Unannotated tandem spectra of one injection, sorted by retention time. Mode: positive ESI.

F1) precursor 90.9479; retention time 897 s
peaks = [(77.9969, 123), (87.0045, 999), (90.9514, 109)]

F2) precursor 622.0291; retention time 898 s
peaks = [(210.8874, 60), (232.9232, 50), (245.9350, 87), (247.9320, 87), (265.9739, 56), (273.0106, 68), (285.9439, 50), (289.9458, 75), (290.9178, 58), (309.9757, 54), (311.9532, 155), (312.9339, 48), (331.9513, 50), (352.9087, 48), (415.9811, 104), (518.0042, 48), (558.6728, 79), (622.0304, 999)]

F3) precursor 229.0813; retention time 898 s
peaks = [(114.9711, 175), (115.0567, 98), (128.9509, 155), (131.0504, 111), (142.9674, 101), (145.9302, 206), (146.9623, 101), (157.0659, 95), (163.9378, 435), (175.0378, 100), (181.9512, 999), (185.0604, 78), (186.9558, 637), (187.0379, 147), (187.9602, 87), (204.9678, 319), (213.0531, 280), (214.0655, 96)]

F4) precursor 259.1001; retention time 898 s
peaks = [(145.0625, 31), (161.0583, 25), (175.0780, 26), (177.0568, 35), (189.0539, 60), (205.0515, 42), (213.0569, 53), (216.0428, 24), (217.0502, 32), (219.0654, 25), (227.0719, 59), (229.0503, 315), (230.0540, 36), (235.8644, 36), (242.1560, 24), (243.0611, 54), (244.0724, 94), (259.0965, 999)]

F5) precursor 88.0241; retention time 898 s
peaks = [(77.9987, 999), (81.9339, 210), (86.0082, 592)]

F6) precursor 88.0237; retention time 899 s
peaks = [(78.0002, 999), (86.0047, 936)]

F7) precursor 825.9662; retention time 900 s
peaks = [(77.0186, 105), (201.8708, 109), (214.0607, 93), (245.9401, 93), (471.9053, 109), (530.5198, 109), (579.9595, 117), (581.9376, 153), (593.1087, 149), (643.4340, 97), (671.2659, 97), (681.8815, 165), (700.5093, 93), (708.0231, 105), (730.2070, 141), (753.5153, 97), (808.7802, 97), (825.9749, 999)]

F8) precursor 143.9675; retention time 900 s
peaks = [(84.9607, 83), (90.9447, 72), (97.9688, 741), (98.9694, 120), (113.9639, 999), (114.9717, 87), (115.9612, 63), (115.9790, 141), (116.9732, 67), (117.9812, 143), (118.9430, 152), (121.9670, 63), (126.9695, 72), (131.9722, 460), (133.9729, 118), (134.9463, 56), (136.9542, 205), (141.9575, 190)]

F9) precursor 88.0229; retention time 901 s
peaks = [(74.9368, 500), (79.9990, 462), (82.9984, 462), (86.0084, 999)]

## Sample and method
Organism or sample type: Citrus sinensis
Mass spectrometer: maXis 4G
Preparation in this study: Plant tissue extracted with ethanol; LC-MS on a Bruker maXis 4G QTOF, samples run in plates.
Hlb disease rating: 3
Strain: Hamlin
Material: Budwood
Health: Sick
Genotype: rootstock: Swingle
Title: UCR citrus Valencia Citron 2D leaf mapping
